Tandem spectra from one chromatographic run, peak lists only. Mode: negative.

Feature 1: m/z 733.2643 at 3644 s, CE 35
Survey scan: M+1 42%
- 689.249/100

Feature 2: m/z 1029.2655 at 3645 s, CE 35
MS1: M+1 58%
- 985.286/100
- 1010.547/13
- 931.454/8
- 636.272/8
- 679.919/6
- 1011.569/5
- 941.355/5

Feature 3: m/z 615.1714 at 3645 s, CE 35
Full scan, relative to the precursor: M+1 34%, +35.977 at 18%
- 469.229/100
- 471.225/90
- 571.324/77
- 468.508/49
- 427.277/40
- 513.302/32
- 509.352/26
- 451.265/25
- 307.156/21
- 553.196/17
- 425.205/17
- 596.629/15
- 492.480/12
- 597.572/11

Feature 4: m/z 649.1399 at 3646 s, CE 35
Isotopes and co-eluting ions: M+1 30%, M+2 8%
- 617.319/100
- 606.457/43
- 618.314/25
- 573.326/18
- 616.373/11
- 632.412/11
- 631.242/9
- 605.495/7
- 615.338/6
- 574.489/5
- 619.984/5
- 578.445/5
- 299.158/5
- 315.051/4

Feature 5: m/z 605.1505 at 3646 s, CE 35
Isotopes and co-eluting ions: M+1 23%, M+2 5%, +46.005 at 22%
- 269.096/100
- 563.250/68
- 473.282/37
- 545.278/34
- 587.462/4
- 311.161/4

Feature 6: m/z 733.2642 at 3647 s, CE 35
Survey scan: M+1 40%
- 689.269/100
- 657.437/4
- 689.977/4

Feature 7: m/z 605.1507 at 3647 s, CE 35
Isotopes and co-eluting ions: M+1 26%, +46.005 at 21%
- 269.139/100
- 563.257/66
- 473.295/34
- 545.270/33
- 443.263/6
- 311.152/6
- 587.297/4

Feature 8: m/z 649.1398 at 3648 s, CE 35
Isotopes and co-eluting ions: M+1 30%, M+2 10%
- 617.271/100
- 606.243/58
- 618.296/26
- 573.356/18
- 605.191/12
- 631.260/12
- 616.324/12
- 632.262/8
- 574.567/6
- 298.171/6
- 525.256/6
- 524.359/5
- 621.482/5
- 471.223/5

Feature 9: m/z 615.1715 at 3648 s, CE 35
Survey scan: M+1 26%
- 469.187/100
- 471.288/72
- 468.364/62
- 571.320/56
- 427.300/55
- 513.232/32
- 509.311/24
- 553.092/24
- 451.112/23
- 307.182/23
- 467.327/23
- 597.344/14
- 349.155/10
- 492.426/10

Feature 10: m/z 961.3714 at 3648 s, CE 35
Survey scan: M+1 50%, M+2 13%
- 563.237/100
- 917.370/29
- 587.308/19
- 631.377/17
- 565.390/12
- 527.240/8
- 904.084/5
- 871.952/5
- 607.368/5
- 547.386/5
- 810.015/5
- 605.884/4
- 588.352/4
- 545.322/4

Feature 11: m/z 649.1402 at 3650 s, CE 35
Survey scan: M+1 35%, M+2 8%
- 617.268/100
- 606.363/39
- 618.294/27
- 573.372/22
- 603.672/12
- 574.383/10
- 570.773/9
- 605.328/9
- 631.784/7
- 587.473/6
- 632.540/5
- 631.155/4

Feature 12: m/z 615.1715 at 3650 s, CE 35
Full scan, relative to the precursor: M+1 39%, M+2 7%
- 469.335/100
- 471.254/80
- 427.202/49
- 468.474/42
- 513.262/40
- 571.542/36
- 570.924/26
- 451.214/26
- 553.286/23
- 467.350/19
- 307.142/17
- 509.145/14
- 349.119/13
- 492.087/13

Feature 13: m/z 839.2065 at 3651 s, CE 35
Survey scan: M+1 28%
- 767.262/100
- 795.293/95
- 821.419/84
- 793.374/82
- 587.326/57
- 820.219/50
- 605.329/44
- 697.236/38
- 807.272/37
- 711.472/36
- 568.461/36
- 453.225/33
- 776.440/32
- 719.576/30

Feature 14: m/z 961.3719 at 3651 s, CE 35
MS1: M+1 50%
- 563.230/100
- 917.360/44
- 587.265/16
- 605.293/10
- 943.965/9
- 901.400/7
- 589.371/7
- 789.907/7
- 569.208/6
- 631.235/6
- 527.281/5
- 865.283/5
- 442.685/5
- 629.377/5

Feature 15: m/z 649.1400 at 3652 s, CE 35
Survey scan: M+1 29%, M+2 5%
- 616.316/100
- 605.320/37
- 617.411/24
- 572.435/12
- 615.570/9
- 631.429/7
- 604.246/6
- 524.290/4
- 573.376/4

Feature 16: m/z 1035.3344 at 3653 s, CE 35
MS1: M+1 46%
- 990.797/100
- 725.714/76
- 397.433/54
- 569.475/42
- 889.720/37
- 631.336/29
- 887.551/26
- 1017.689/21
- 465.532/18
- 927.778/17
- 1003.245/15
- 701.610/14
- 935.512/13
- 605.276/12

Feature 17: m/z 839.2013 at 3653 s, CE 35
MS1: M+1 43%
- 794.523/100
- 776.881/93
- 821.404/78
- 339.316/70
- 587.705/67
- 820.433/51
- 730.965/48
- 705.186/48
- 645.290/48
- 795.391/46
- 808.234/42
- 693.272/36
- 531.451/35
- 752.595/31

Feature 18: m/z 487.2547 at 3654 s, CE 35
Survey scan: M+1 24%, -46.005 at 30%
- 441.151/100
- 469.356/14
- 443.364/9
- 190.891/5

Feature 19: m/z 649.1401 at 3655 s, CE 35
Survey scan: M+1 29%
- 616.299/100
- 605.259/60
- 617.378/50
- 630.389/11
- 631.229/10
- 572.413/10
- 573.344/9
- 524.066/8
- 615.269/5

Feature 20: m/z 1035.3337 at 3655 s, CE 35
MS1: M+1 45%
- 545.295/100
- 854.322/98
- 581.245/87
- 1003.838/71
- 679.342/56
- 1014.684/56
- 998.214/53
- 1018.729/48
- 991.414/29
- 787.194/26
- 722.912/24
- 1024.476/21
- 973.633/19
- 985.461/15

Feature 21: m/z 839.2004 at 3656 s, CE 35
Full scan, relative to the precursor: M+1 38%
- 767.313/100
- 820.974/80
- 795.337/43
- 588.521/41
- 697.642/39
- 783.945/38
- 587.252/35
- 816.594/32
- 794.536/31
- 335.157/25
- 506.775/25
- 806.836/22
- 817.288/18
- 387.391/17

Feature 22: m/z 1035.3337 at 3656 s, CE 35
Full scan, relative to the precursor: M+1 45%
- 1004.689/100
- 1005.365/81
- 966.990/63
- 792.490/55
- 605.571/40
- 872.524/35
- 988.857/32
- 791.752/30
- 790.198/30
- 339.404/27
- 992.501/26
- 396.259/24
- 991.853/19
- 1004.043/19

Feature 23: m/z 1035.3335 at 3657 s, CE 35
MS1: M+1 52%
- 1003.272/100
- 1020.564/69
- 1013.911/44
- 939.057/42
- 567.440/35
- 783.379/33
- 578.243/25
- 990.947/23
- 803.699/18
- 673.175/15
- 900.086/14
- 912.350/10
- 963.698/8

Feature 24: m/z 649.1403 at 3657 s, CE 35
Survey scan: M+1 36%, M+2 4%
- 616.293/100
- 605.306/30
- 617.332/18
- 572.329/9
- 630.548/9
- 631.283/6
- 604.516/5
- 573.219/4
- 603.466/4

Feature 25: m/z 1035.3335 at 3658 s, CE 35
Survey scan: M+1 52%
- 992.032/100
- 1017.524/30
- 909.866/25
- 992.821/25
- 690.286/22
- 988.304/18
- 904.651/16
- 939.194/12
- 637.268/7
- 1018.892/6
- 1003.290/5

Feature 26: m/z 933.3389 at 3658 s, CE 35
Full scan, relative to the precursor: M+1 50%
- 889.554/100
- 888.865/12
- 799.470/5

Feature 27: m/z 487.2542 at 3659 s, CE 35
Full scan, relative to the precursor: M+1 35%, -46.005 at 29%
- 441.212/100
- 443.325/6
- 468.492/4
- 381.190/4

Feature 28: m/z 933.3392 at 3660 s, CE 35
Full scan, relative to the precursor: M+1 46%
- 889.379/100

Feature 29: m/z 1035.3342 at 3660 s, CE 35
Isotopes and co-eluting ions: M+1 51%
- 1017.357/100
- 992.278/89
- 563.452/82
- 785.532/43
- 819.319/31
- 1003.491/28
- 605.560/27
- 981.898/21
- 658.359/19
- 904.336/18
- 907.711/14
- 630.296/8

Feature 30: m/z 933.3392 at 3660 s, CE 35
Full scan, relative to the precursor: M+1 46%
- 890.550/100
- 889.893/24

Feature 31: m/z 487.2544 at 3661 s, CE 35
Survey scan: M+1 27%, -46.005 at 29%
- 441.167/100
- 469.274/7
- 381.298/7
- 468.548/6
- 443.184/6

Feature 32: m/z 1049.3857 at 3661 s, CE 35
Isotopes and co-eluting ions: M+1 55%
- 975.355/100
- 969.434/96
- 1005.847/85
- 961.219/83
- 1031.634/79
- 1026.598/74
- 545.331/73
- 1017.470/44
- 919.491/38
- 987.838/31
- 1003.351/30
- 563.439/22
- 877.732/16

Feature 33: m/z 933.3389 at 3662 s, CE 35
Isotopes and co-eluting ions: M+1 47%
- 889.340/100

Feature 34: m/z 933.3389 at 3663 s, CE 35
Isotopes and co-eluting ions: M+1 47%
- 890.528/100
- 889.384/40

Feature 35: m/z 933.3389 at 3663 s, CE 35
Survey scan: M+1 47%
- 891.394/100
- 890.431/53
- 916.842/12
- 904.247/6
- 849.171/4
- 694.876/4

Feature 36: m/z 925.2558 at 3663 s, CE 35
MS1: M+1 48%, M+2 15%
- 881.324/100

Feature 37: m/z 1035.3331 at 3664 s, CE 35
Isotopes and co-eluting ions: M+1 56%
- 973.832/100
- 815.381/94
- 993.370/66
- 992.420/54
- 974.829/50
- 860.650/45
- 903.061/41
- 701.708/34
- 893.615/32
- 963.528/28
- 917.130/28
- 996.841/24
- 871.419/22
- 969.502/19

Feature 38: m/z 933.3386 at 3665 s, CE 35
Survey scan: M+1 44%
- 890.540/100
- 889.379/83

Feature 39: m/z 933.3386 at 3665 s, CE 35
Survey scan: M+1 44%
- 891.439/100
- 890.444/12
- 759.895/5
- 849.586/4
- 578.397/4

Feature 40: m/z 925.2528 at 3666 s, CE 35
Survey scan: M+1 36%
- 881.297/100
- 839.218/5

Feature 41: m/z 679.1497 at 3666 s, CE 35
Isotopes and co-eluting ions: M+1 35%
- 635.255/100
- 555.429/18
- 647.371/16
- 661.353/15
- 646.327/9
- 603.320/7
- 660.439/7
- 629.361/6
- 554.532/5

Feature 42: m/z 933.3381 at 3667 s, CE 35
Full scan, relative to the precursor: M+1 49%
- 891.448/100
- 890.305/43
- 875.376/4

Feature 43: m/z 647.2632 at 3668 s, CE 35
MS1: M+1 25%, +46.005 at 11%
- 615.325/100
- 571.292/18
- 603.330/15
- 523.284/8

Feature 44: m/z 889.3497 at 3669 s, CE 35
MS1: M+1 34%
- 587.308/100
- 605.303/44
- 269.110/8

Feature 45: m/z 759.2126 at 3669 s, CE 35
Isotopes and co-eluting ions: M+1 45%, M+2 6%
- 715.475/100
- 741.118/48
- 714.719/42
- 741.754/41
- 605.233/40
- 684.433/34
- 727.347/32
- 587.218/30
- 563.391/22
- 737.609/21
- 725.036/17
- 710.957/16
- 663.367/16
- 695.719/16

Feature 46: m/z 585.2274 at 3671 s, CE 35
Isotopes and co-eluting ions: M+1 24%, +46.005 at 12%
- 255.139/100
- 541.291/29
- 227.196/24
- 567.165/17
- 273.188/17
- 513.463/14
- 509.464/6
- 254.135/5
- 353.321/4
- 462.130/4

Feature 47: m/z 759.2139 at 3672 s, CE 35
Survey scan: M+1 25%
- 715.546/100
- 605.239/63
- 741.128/30
- 587.139/26
- 544.860/23
- 556.908/22
- 712.866/21
- 687.593/20
- 581.527/18
- 725.622/17
- 736.728/16
- 563.310/15
- 727.014/14
- 465.525/14

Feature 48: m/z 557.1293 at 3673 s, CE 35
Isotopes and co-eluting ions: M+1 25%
- 514.250/100
- 513.097/5

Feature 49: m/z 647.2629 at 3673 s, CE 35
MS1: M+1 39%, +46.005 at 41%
- 615.371/100
- 571.391/20
- 603.343/15
- 523.195/11
- 529.314/5
- 614.185/5
- 629.245/4

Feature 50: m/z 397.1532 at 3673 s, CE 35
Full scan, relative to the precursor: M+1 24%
- 240.981/100

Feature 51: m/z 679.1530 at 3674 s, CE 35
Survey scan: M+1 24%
- 635.299/100
- 647.402/33
- 646.327/16
- 661.349/15
- 629.266/10
- 660.223/7
- 603.199/6
- 633.056/6
- 605.834/4

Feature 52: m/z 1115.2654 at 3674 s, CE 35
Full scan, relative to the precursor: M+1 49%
- 1071.013/100
- 1027.085/52
- 513.180/52
- 1097.244/50
- 984.926/18
- 820.039/18
- 805.735/17
- 815.679/15
- 1012.499/14
- 1078.506/14
- 904.161/12
- 1073.422/9
- 557.592/9
- 659.154/8

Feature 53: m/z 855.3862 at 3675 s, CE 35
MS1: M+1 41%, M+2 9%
- 811.324/100
- 563.250/18
- 742.352/12
- 471.228/9
- 635.282/8
- 692.721/8
- 793.541/8
- 809.565/8
- 779.388/7
- 743.062/7
- 685.538/7
- 587.289/7
- 621.577/5

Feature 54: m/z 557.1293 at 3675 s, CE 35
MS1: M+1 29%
- 514.283/100
- 513.447/21
- 350.271/4

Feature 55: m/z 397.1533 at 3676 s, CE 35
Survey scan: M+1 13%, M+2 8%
- 240.989/100

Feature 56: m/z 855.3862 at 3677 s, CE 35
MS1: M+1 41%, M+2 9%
- 812.373/100
- 809.847/33
- 783.941/25
- 837.654/16
- 563.406/12
- 793.245/11
- 847.484/10
- 679.419/7
- 780.766/7
- 836.542/7
- 839.439/7
- 657.633/6
- 547.304/6
- 627.200/6

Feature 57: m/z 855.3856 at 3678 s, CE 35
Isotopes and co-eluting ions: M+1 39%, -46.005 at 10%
- 811.366/100
- 563.254/30
- 587.357/12
- 545.409/11
- 837.380/11
- 833.434/11
- 839.157/9
- 738.869/8
- 819.488/8
- 830.345/6
- 823.555/6
- 775.278/5
- 492.395/4

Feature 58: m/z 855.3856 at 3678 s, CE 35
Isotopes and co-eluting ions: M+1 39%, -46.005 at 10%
- 812.346/100
- 664.533/29
- 811.647/27
- 838.194/15
- 839.493/13
- 406.205/12
- 531.279/12
- 824.241/9
- 586.847/8
- 809.437/7
- 813.674/7
- 564.395/7
- 563.058/6
- 545.176/5

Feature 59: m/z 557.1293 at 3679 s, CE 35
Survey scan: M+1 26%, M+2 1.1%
- 514.286/100
- 513.444/18
- 472.185/9

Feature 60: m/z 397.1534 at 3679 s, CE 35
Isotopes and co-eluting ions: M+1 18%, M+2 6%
- 240.993/100
- 351.233/7

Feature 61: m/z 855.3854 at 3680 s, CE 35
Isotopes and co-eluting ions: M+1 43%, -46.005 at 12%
- 811.339/100
- 563.343/20
- 809.124/13
- 720.792/8
- 783.506/5
- 268.913/5
- 823.394/5
- 495.361/5
- 545.170/5
- 546.375/5

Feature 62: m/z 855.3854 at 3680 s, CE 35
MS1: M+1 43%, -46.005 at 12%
- 812.275/100
- 811.530/41
- 809.548/33
- 815.889/27
- 567.485/23
- 563.560/19
- 599.180/18
- 546.372/15
- 654.307/11
- 503.299/11
- 403.038/11
- 790.995/9
- 677.651/8
- 705.205/8

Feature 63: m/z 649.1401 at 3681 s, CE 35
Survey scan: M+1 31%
- 617.407/100
- 606.268/66
- 632.230/47
- 618.367/43
- 631.056/19
- 605.358/19
- 616.341/14
- 574.400/11
- 573.533/11
- 245.096/11
- 619.099/10
- 525.338/10
- 529.074/9
- 621.474/8

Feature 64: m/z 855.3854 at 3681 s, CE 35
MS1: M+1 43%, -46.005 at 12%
- 813.268/100
- 821.149/25
- 587.358/23
- 464.519/15
- 677.131/15
- 681.519/14
- 838.703/14
- 839.452/13
- 753.678/11
- 555.974/10
- 269.049/9
- 605.242/9
- 834.885/9
- 403.346/8

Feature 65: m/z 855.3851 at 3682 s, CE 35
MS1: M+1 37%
- 813.044/100
- 605.386/13
- 779.644/11
- 587.322/11
- 839.367/11
- 813.699/9
- 671.320/9
- 825.429/8
- 636.571/8
- 478.405/7
- 811.039/7
- 794.353/7
- 269.212/7
- 586.366/7

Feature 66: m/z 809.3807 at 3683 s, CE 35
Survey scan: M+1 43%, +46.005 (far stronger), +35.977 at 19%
- 559.363/100
- 577.291/56
- 415.314/12
- 397.249/12

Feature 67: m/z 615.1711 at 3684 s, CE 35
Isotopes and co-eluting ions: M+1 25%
- 471.285/100
- 469.365/75
- 571.236/43
- 427.301/30
- 553.186/24
- 451.151/24
- 509.238/22
- 513.234/20
- 597.316/14
- 425.122/13
- 307.163/13
- 349.225/12
- 468.756/10
- 492.420/7

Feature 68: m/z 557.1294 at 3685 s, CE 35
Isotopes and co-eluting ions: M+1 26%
- 513.186/100

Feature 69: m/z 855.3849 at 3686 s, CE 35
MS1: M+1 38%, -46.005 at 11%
- 813.519/100
- 812.815/86
- 793.594/45
- 587.280/45
- 841.716/19
- 815.367/19
- 627.430/14
- 547.473/14
- 794.508/14
- 803.149/13
- 839.389/13
- 834.851/12
- 526.346/12
- 809.723/10

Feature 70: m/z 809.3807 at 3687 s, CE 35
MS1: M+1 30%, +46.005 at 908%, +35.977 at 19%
- 559.298/100
- 577.325/49
- 397.163/18
- 415.286/10
- 253.241/6

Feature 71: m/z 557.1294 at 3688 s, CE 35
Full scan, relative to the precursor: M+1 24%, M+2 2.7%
- 513.190/100
- 471.173/5

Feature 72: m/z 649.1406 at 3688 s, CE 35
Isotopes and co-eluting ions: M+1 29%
- 616.237/100
- 605.355/100
- 617.383/52
- 604.503/29
- 572.240/23
- 630.281/18
- 631.347/18
- 524.296/10
- 573.550/9
- 587.221/5
- 577.340/5
- 598.323/5
- 613.237/5

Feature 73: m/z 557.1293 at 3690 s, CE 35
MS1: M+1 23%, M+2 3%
- 513.175/100

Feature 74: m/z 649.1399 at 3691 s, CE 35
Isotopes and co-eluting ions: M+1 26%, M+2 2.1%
- 605.208/100
- 616.214/84
- 617.367/36
- 572.427/30
- 630.424/21
- 524.323/12
- 604.177/11
- 631.333/10
- 573.190/9

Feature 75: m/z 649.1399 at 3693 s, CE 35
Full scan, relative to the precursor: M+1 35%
- 605.277/100
- 616.345/93
- 617.480/19
- 631.259/19
- 524.442/17
- 630.057/17
- 572.293/13
- 604.529/13
- 573.272/11
- 598.456/5
- 561.354/5
- 299.207/5
- 523.428/5
- 571.057/4

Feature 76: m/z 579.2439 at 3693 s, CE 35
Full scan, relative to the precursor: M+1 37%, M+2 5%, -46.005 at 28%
- 533.289/100
- 517.164/11
- 519.220/11
- 561.521/6
- 193.056/6
- 549.556/6
- 547.485/5
- 499.305/5

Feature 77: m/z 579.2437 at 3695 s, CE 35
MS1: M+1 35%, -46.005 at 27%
- 533.349/100
- 549.273/17
- 355.319/16
- 535.214/15
- 519.632/13
- 385.189/11
- 531.122/9
- 561.390/9
- 367.275/8
- 230.991/6
- 483.497/4

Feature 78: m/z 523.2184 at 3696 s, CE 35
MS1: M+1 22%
- 505.487/100
- 491.333/43
- 446.427/36
- 459.321/24
- 479.206/23
- 447.058/19
- 441.433/19
- 265.086/14
- 437.349/14
- 461.391/14
- 503.071/13
- 283.328/13
- 504.413/11
- 268.972/11

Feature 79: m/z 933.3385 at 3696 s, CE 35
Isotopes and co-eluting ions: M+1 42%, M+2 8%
- 889.449/100
- 799.312/17
- 587.514/5
- 499.111/4

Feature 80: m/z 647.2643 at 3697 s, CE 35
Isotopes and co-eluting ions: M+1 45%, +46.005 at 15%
- 615.310/100
- 571.353/23
- 523.240/17
- 603.286/12
- 629.355/9
- 597.334/5
- 529.387/4
- 491.208/4

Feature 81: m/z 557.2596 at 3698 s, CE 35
- 513.251/100

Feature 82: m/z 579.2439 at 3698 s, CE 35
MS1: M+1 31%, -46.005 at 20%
- 533.378/100
- 535.318/20
- 447.262/10
- 335.400/9
- 561.205/9
- 367.217/8
- 355.433/8
- 385.211/7
- 193.149/6
- 493.352/5

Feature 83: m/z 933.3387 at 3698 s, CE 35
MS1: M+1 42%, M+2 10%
- 889.355/100
- 799.399/10

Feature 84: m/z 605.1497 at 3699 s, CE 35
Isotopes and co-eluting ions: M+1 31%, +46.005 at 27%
- 269.137/100
- 563.266/69
- 545.253/42
- 473.240/32
- 561.380/9
- 587.303/6
- 443.097/5
- 311.144/4

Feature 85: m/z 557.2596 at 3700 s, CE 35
- 513.122/100
- 539.483/6

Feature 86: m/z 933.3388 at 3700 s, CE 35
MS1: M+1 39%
- 889.355/100
- 901.666/4

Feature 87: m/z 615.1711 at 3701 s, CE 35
- 471.145/100
- 469.158/99
- 571.241/65
- 427.273/49
- 513.225/42
- 451.308/35
- 509.215/29
- 553.120/20
- 307.149/20
- 597.327/15
- 235.175/8
- 389.251/7
- 567.479/7
- 367.273/7

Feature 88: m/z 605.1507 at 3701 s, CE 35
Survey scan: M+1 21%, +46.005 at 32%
- 269.046/100
- 563.210/62
- 545.339/32
- 473.237/26
- 587.437/8
- 561.375/7
- 443.206/5

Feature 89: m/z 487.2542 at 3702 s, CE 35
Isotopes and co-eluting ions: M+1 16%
- 469.203/100
- 457.465/30
- 413.086/28
- 443.428/28
- 441.182/26
- 465.155/25
- 425.334/21
- 315.194/17
- 459.408/16
- 429.469/16
- 402.913/14
- 451.238/14
- 383.277/14
- 455.326/13

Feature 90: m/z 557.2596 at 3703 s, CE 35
- 513.177/100
- 539.321/4

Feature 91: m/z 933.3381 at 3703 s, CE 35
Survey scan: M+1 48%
- 890.396/100
- 915.337/5

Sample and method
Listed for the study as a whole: Petroselinum crispum, blank sample
Mass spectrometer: LTQ-FT (Thermo Fisher Scientific)
Sample: tissue: shoot; cultivar: Paramount; organism: Petroselinum crispum; treatment: cultivation shelf grown, 15N labeled
Dataset: LC-MS analysis of parsley
